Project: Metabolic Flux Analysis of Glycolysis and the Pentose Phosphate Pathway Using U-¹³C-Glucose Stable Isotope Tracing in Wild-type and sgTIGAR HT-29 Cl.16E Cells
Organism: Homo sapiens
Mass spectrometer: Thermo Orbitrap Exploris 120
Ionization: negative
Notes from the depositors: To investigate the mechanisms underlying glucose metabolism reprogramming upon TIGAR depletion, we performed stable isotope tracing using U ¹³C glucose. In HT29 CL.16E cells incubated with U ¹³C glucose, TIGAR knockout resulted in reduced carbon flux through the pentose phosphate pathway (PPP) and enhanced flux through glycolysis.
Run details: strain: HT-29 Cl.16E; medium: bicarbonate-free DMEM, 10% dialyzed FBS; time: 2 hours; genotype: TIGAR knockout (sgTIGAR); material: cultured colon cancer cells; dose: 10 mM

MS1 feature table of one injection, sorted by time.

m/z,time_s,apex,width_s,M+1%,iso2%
607.1491,259,8.5e5,3,-,-
370.0108,259,5.9e5,2,-,-
856.0786,259,5.2e5,2,-,-
891.5265,259,8.3e5,3,-,-
282.9758,259,5.9e5,2,-,-
447.0348,260,8.6e5,6,-,-
328.9844,260,4.1e5,10,-,-
1015.0319,260,6.9e5,3,-,-
568.0092,260,4.3e5,5,-,-
410.9872,260,1.3e6,18,-,-
492.9903,260,1.6e6,17,-,-
813.0152,260,1.2e6,18,-,-
650.0126,260,6.4e5,6,-,-
973.5295,261,1.5e6,2,-,-
551.0041,261,1.0e6,3,-,-
241.0929,261,7.1e5,2,-,-
528.9851,261,4.5e5,2,-,-
1026.5108,261,8.5e5,5,-,-
607.1364,261,4.8e5,3,-,-
850.0227,261,4.2e5,2,-,-
427.0186,261,1.0e6,18,-,-
387.0104,261,1.0e6,4,-,-
611.0722,261,4.1e5,4,-,-
856.0780,262,3.6e5,4,-,-
387.0132,262,1.2e6,2,-,-
944.0065,262,1.1e6,6,-,-
862.0039,262,8.4e5,7,-,-
403.0000,262,7.3e5,12,-,-
987.0149,262,4.5e5,1,-,-
82.1115,262,2.2e5,5,-,-
116.9725,262,1.3e6,4,-,-
732.0157,262,5.6e5,5,-,-
1027.0132,262,4.5e5,3,-,-
814.0191,262,3.9e5,2,-,-
509.0216,262,1.6e6,14,22,-
485.0031,262,1.1e6,10,-,-
740.0027,262,1.1e6,5,-,-
70.4491,262,7.2e5,3,-,-
903.5069,262,5.5e5,4,-,-
209.0044,262,4.1e5,4,-,-
82.0035,262,2.2e5,5,-,-
99.0063,263,6.3e5,8,-,-
263.0125,263,5.4e5,6,-,-
997.4908,263,5.2e5,2,-,-
862.5057,263,4.9e5,4,72,-
483.1330,263,2.4e5,2,-,-
135.0299,263,1.9e5,3,-,-
978.2956,263,1.9e5,2,-,-
423.1120,263,1.4e6,2,-,-
143.9914,263,1.3e6,6,-,-
1026.0098,263,9.4e5,9,-,-
832.9832,263,8.3e5,7,-,-
181.0288,263,3.8e5,2,-,-
882.0519,263,2.6e5,2,-,-
109.4462,263,2.0e5,3,-,-
212.0540,263,1.8e5,2,-,-
168.9894,263,3.8e5,3,-,-
124.0074,263,2.7e5,3,-,-
299.0061,263,1.9e5,5,-,-
201.0576,264,3.1e5,6,-,-
945.0094,264,2.1e5,3,-,-
914.9863,264,8.7e5,4,-,-
780.0007,264,6.6e5,5,-,-
996.9891,264,4.5e5,5,-,-
881.9717,264,2.5e5,5,-,-
607.1425,264,2.2e5,2,-,-
91.0504,264,7.8e5,20,-,-
955.9872,264,5.8e5,2,58,-
1037.9913,264,5.2e5,4,-,-
833.4854,264,4.9e5,3,-,-
821.5048,264,4.6e5,4,-,-
874.4863,264,3.5e5,5,-,-
231.0486,264,2.1e5,2,-,-
149.0455,264,2.0e5,2,-,-
88.0404,265,3.7e5,2,-,-
987.0134,265,2.6e5,2,-,-
885.9653,265,5.8e5,3,-,-
922.9737,265,2.3e5,2,-,-
968.4694,265,1.9e5,3,-,-
486.0065,265,1.9e5,3,-,-
873.9849,265,7.5e5,5,-,-
915.4874,265,4.6e5,4,-,-
792.4833,265,4.5e5,3,-,-
803.9622,265,3.1e5,6,-,-
697.9975,265,2.6e5,4,-,-
927.4677,265,2.4e5,3,-,-
101.0608,265,2.0e5,2,-,-
1020.9502,266,2.6e5,4,-,-
938.9475,266,2.4e5,5,-,-
840.9703,266,2.2e5,3,-,-
673.0277,266,1.9e5,3,-,-
1008.9693,266,7.5e5,6,-,-
127.0013,266,5.2e5,4,-,-
636.0100,266,4.3e5,4,-,-
116.0717,266,3.4e5,31,-,-
934.9535,266,2.3e5,4,-,-
554.0068,266,5.7e5,9,-,-
750.9801,266,5.6e5,6,54,-
783.0257,266,2.4e5,4,-,-
651.0088,266,2.0e5,3,-,-
791.9818,266,8.2e5,6,-,-
246.0417,266,5.6e5,7,-,-
164.0387,266,5.4e5,7,-,-
223.0128,266,2.4e5,2,-,-
1000.9818,266,1.9e5,5,-,-
845.4650,266,1.8e5,2,-,-
975.9545,266,1.7e5,3,-,-
718.0132,267,3.9e5,7,35,-
754.9734,267,3.8e5,8,-,-
800.0157,267,2.3e5,3,-,-
668.9772,267,2.2e5,4,-,-
932.5273,267,2.0e5,1,-,-
926.9668,267,8.0e5,7,-,-
112.0517,267,6.4e5,8,-,-
844.9636,267,5.6e5,6,-,-
918.9792,267,3.3e5,8,-,-
979.9483,267,2.4e5,4,63,-
1032.9307,267,2.1e5,4,-,-
472.0036,267,5.9e5,11,-,-
778.9921,267,3.7e5,6,-,-
614.9860,267,2.7e5,4,-,-
897.9464,267,2.3e5,2,-,-
852.9508,267,1.9e5,5,-,-
963.9744,267,1.8e5,4,-,-
217.0030,267,5.2e5,13,-,-
967.9681,267,4.2e5,6,-,-
709.9784,267,3.2e5,7,57,-
200.0542,268,1.7e6,1,-,-
390.0006,268,6.0e5,8,-,-
74.0247,268,5.7e5,1,-,-
696.9889,268,2.5e5,8,-,-
792.9847,268,2.0e5,4,-,-
799.9687,268,1.7e5,5,-,-
143.9914,268,1.6e6,2,-,-
762.9606,268,3.6e5,7,-,-
927.9694,268,2.6e5,3,-,-
200.0540,269,1.8e6,2,-,-
307.9976,269,5.4e5,7,-,-
672.9704,269,4.2e5,6,15,-
836.9762,269,3.3e5,8,25,-
590.9675,269,2.2e5,5,-,-
815.9429,269,2.1e5,5,-,-
201.0255,269,1.2e6,19,-,-
119.0170,269,6.7e5,3,-,-
335.1477,269,2.2e5,6,-,-
721.9590,269,1.8e5,2,-,-
950.9278,269,1.8e5,4,-,-
856.9445,269,1.9e5,4,-,-
146.9659,269,6.4e5,2,-,-
259.0911,269,2.7e5,4,-,-
161.0456,269,2.0e5,3,-,-
235.9736,269,2.0e5,9,-,-
223.0278,270,4.5e5,4,-,-
443.1407,270,3.1e5,2,-,-
113.0244,270,1.7e5,2,-,-
156.0277,270,3.6e5,1,-,-
506.1363,270,1.9e5,3,-,-
141.0219,270,1.8e5,2,-,-
754.0104,271,3.9e5,2,16,16
836.0136,271,2.2e5,2,30,-
918.0167,271,1.8e5,2,-,-
648.0462,271,5.6e5,2,13,-
76.0314,271,5.6e5,1,-,-
672.0075,271,4.2e5,2,19,-
730.0492,271,2.5e5,2,24,-
158.0344,271,2.4e5,1,-,-
85.0295,271,1.7e5,6,-,-
320.0340,272,1.1e6,3,8,7
402.0370,272,9.8e5,3,13,10
484.0401,272,7.1e5,2,13,10
566.0432,272,6.7e5,2,17,10
238.0309,272,5.9e5,3,-,-
590.0045,272,2.4e5,2,-,-
851.0246,272,2.0e5,2,-,-
88.0404,272,1.4e6,2,-,-
221.0307,272,1.2e6,2,7,-
499.0510,272,4.8e5,2,-,-
663.0572,272,4.4e5,2,-,-
581.0540,272,4.1e5,2,-,-
687.0182,272,2.7e5,2,24,-
769.0214,272,2.5e5,2,-,-
745.0603,272,1.9e5,2,-,-
404.1044,272,1.9e5,3,-,-
702.0289,272,1.8e5,2,-,-
165.0404,272,1.8e6,4,7,-
159.0023,272,1.6e6,2,-,-
196.9943,272,1.1e6,2,-,-
135.0299,272,6.9e5,7,-,-
178.9837,272,6.0e5,2,-,-
417.0480,272,4.8e5,2,-,-
335.0449,272,4.4e5,2,10,18
158.0345,272,3.1e5,1,-,-
596.0649,272,2.4e5,2,-,-
784.0325,272,2.3e5,2,-,-
139.0434,272,2.1e5,3,-,-
253.0418,272,2.1e5,2,-,-
203.0285,272,1.7e6,3,-,-
154.9474,272,1.3e6,2,-,-
215.0649,272,9.0e5,2,8,7
172.9579,272,8.3e5,2,-,-
185.0544,272,3.8e5,2,-,-
678.0678,272,2.1e5,2,-,-
232.9247,272,1.8e5,2,-,-
432.0588,272,1.7e5,2,-,-
280.0286,273,4.8e5,2,-,-
251.0762,273,4.5e5,2,-,-
134.0472,273,3.6e5,23,-,-
183.0606,273,2.4e5,3,-,-
129.0194,273,2.3e5,3,-,-
251.0633,273,1.1e6,2,-,-
137.0357,273,5.4e5,2,-,-
170.0435,273,4.9e5,3,-,-
75.0088,273,3.8e5,6,-,-
83.0251,273,3.8e5,4,-,-
293.0044,273,3.4e5,2,-,-
152.9958,273,3.2e5,2,-,-
416.1451,273,2.5e5,2,-,-
200.0678,273,2.0e5,4,-,-
510.0669,273,1.8e5,1,-,-
167.0437,273,9.7e5,1,-,-
112.0517,273,5.6e5,4,-,-
177.0405,273,3.8e5,4,-,-
363.1020,273,3.6e5,3,-,-
248.0533,273,3.2e5,2,-,-
92.0345,273,3.2e5,5,-,-
369.1222,273,2.3e5,1,-,-
211.0013,273,1.8e6,3,-,-
212.0289,273,6.1e5,2,-,-
487.1780,273,5.4e5,2,24,-
256.0915,273,5.1e5,2,-,-
168.9894,273,3.6e5,14,-,-
257.0755,273,2.9e5,1,-,-
231.0369,273,2.6e5,2,-,-
269.0877,273,2.5e5,2,-,-
136.0517,273,2.4e5,5,-,-
428.0637,273,2.3e5,2,-,-
570.0880,273,2.2e5,2,-,-
298.1296,273,2.1e5,8,-,-
303.0809,273,2.0e5,2,-,-
413.0943,273,2.0e5,2,-,-
656.1360,273,2.0e5,2,-,-
499.2184,274,5.6e5,2,-,-
93.0458,274,4.2e5,5,-,-
148.0716,274,2.9e5,2,-,-
488.0852,274,2.9e5,2,-,-
406.0819,274,2.1e5,2,-,-
249.0468,274,6.2e5,5,14,-
574.1332,274,2.2e5,2,-,-
560.1255,274,1.9e5,3,-,-
203.0866,274,1.1e6,4,-,-
101.0720,274,9.1e5,2,-,-
477.1191,274,8.7e5,4,-,-
137.0357,274,4.4e5,4,-,-
295.1023,274,3.0e5,4,-,-
98.0247,274,2.6e5,4,-,-
203.0205,275,6.3e5,4,-,-
895.2234,275,2.0e5,3,57,-
357.0769,275,2.0e5,4,-,-
202.0788,275,1.7e6,4,23,-
563.1671,275,1.4e6,2,21,8
146.0590,275,1.1e6,3,7,-
649.2151,275,1.1e6,2,27,12
84.0455,275,9.6e5,3,-,-
645.1701,275,8.8e5,3,-,-
899.2688,275,4.8e5,2,36,-
329.0870,275,4.8e5,3,-,-
149.0753,275,3.8e5,3,-,-
82.0298,275,2.9e5,3,-,-
99.0564,275,2.3e5,3,-,-
395.1159,275,1.5e6,3,16,-
314.1102,275,9.8e5,3,-,-
731.2182,275,8.4e5,2,34,14
817.2662,275,7.0e5,2,51,-
559.1222,275,6.3e5,4,-,-
125.0357,275,6.3e5,3,-,-
317.1263,275,4.1e5,3,-,-
985.3166,275,3.8e5,1,-,-
335.0949,275,3.6e5,2,-,-
417.0980,275,3.6e5,3,-,-
503.1461,275,3.1e5,2,-,-
478.1225,275,2.5e5,2,32,-
981.2714,275,2.0e5,2,-,-
671.1972,275,1.8e5,2,-,-
813.2213,275,5.0e5,2,27,-
316.1231,275,4.9e5,3,-,-
667.1521,275,2.8e5,3,34,-
585.1490,275,2.5e5,3,-,-
753.1998,276,2.5e5,2,-,-
646.1730,276,2.2e5,2,-,-
727.1734,276,5.6e5,3,-,-
641.1251,276,5.3e5,4,18,-
499.1010,276,3.9e5,4,23,-
809.1763,276,3.3e5,4,-,-
805.1313,276,2.4e5,2,-,-
663.1072,276,2.3e5,3,-,-
167.0438,276,1.8e6,2,-,-
309.0681,276,5.4e5,5,-,-
723.1282,276,3.5e5,2,29,-
581.1040,276,2.9e5,2,27,-
205.0175,276,2.3e5,5,-,-
331.0500,276,4.9e5,5,-,-
473.0740,276,4.5e5,4,-,-
158.9391,276,2.5e5,10,-,-
719.0835,276,2.0e5,4,32,-
413.0530,277,7.2e5,3,9,-
391.0710,277,5.4e5,5,17,-
112.0517,277,5.3e5,4,-,-
495.0561,277,4.7e5,3,15,-
555.0772,277,4.4e5,3,24,-
637.0803,277,3.1e5,4,-,-
577.0591,277,3.5e5,3,19,-
825.0483,277,2.1e5,3,24,-
659.0624,277,1.8e5,3,-,-
743.0448,278,2.4e5,3,-,-
305.0231,278,1.9e6,5,-,-
85.0043,278,4.5e5,16,-,-
469.0292,278,7.3e5,4,14,-
551.0325,278,6.3e5,4,16,-
154.9474,278,5.1e5,3,-,-
143.9915,278,4.7e5,3,-,-
656.9966,278,4.5e5,3,21,-
633.0354,278,4.0e5,3,19,-
345.0155,278,2.3e5,3,-,-
223.0200,279,1.3e6,6,7,-
574.9935,279,3.7e5,3,17,-
410.9873,279,3.7e5,4,-,-
194.9059,279,3.4e5,3,-,-
738.9999,279,2.9e5,3,22,-
509.0217,279,2.3e5,3,19,-
427.0186,279,1.9e5,3,-,-
387.0261,279,1.3e6,5,-,-
116.9286,279,7.8e5,5,-,-
116.9725,279,3.3e5,3,-,-
672.9706,279,1.9e5,3,-,-
821.0029,279,1.8e5,3,28,-
306.0265,279,1.8e5,6,-,-
201.0255,279,1.1e6,5,-,-
492.9905,279,2.6e5,4,-,-
172.9579,279,3.7e5,4,-,-
160.9355,279,2.9e5,5,-,-
239.0398,280,1.9e6,5,8,-
154.9474,280,5.8e5,2,-,-
203.0285,280,4.5e5,5,-,-
152.9958,280,2.9e5,1,-,-
322.1133,280,5.7e5,2,12,-
127.0513,280,1.2e6,3,-,-
171.0063,280,5.7e5,1,-,-
481.0081,280,4.0e5,3,11,-
137.0357,280,3.9e5,2,-,-
93.0458,280,3.7e5,5,-,-
176.0441,280,3.0e5,5,-,-
563.0113,280,3.0e5,3,29,-
115.0420,280,2.3e5,1,-,-
331.1137,280,2.2e5,2,19,-
645.0142,280,1.8e5,2,-,-
165.0405,281,1.9e6,5,7,-
170.0572,281,4.2e5,5,-,-
562.1259,281,3.9e5,3,19,-
399.0050,281,3.3e5,3,11,-
136.0517,281,2.5e5,5,-,-
402.1645,281,2.0e5,3,-,-
656.1080,281,1.8e5,2,-,-
95.0251,281,1.1e6,2,6,10
152.9958,281,6.6e5,2,-,-
288.0917,281,5.8e5,2,22,-
480.1227,281,5.4e5,3,23,-
70.0298,281,4.6e5,2,-,-
784.1500,281,4.1e5,4,-,-
153.0282,281,3.7e5,2,-,-
319.0912,281,3.6e5,2,-,-
116.0457,281,2.9e5,2,-,-
234.9989,281,2.9e5,3,-,-
257.0431,281,2.7e5,2,-,-
198.0132,281,2.6e5,2,-,-
245.0901,281,2.1e5,3,-,-
111.0200,281,2.0e5,3,-,-
324.0831,281,1.9e5,2,-,-
175.0724,281,1.8e5,2,-,-
398.1197,281,1.5e6,3,14,-
107.0453,281,9.8e5,1,-,-
213.0493,281,8.5e5,2,-,-
171.0064,281,7.9e5,2,-,-
134.0563,281,6.3e5,3,-,-
655.2225,281,5.7e5,2,26,-
737.2257,281,5.3e5,2,24,-
78.9590,281,5.1e5,4,-,-
168.0431,281,4.1e5,2,-,-
76.0314,281,3.9e5,1,-,-
253.0094,281,2.7e5,3,-,-
71.0251,281,2.6e5,2,-,-
274.9914,281,1.9e5,4,-,-
110.0724,281,1.8e5,5,-,-
388.1490,282,1.3e6,2,14,13
573.2195,282,9.1e5,2,21,-
135.0299,282,7.2e5,5,-,-
89.0244,282,7.2e5,10,-,-
106.0419,282,3.2e5,1,-,-
819.2289,282,1.9e5,3,-,-
76.0314,282,1.9e6,1,-,-
209.1547,282,3.8e5,5,18,-
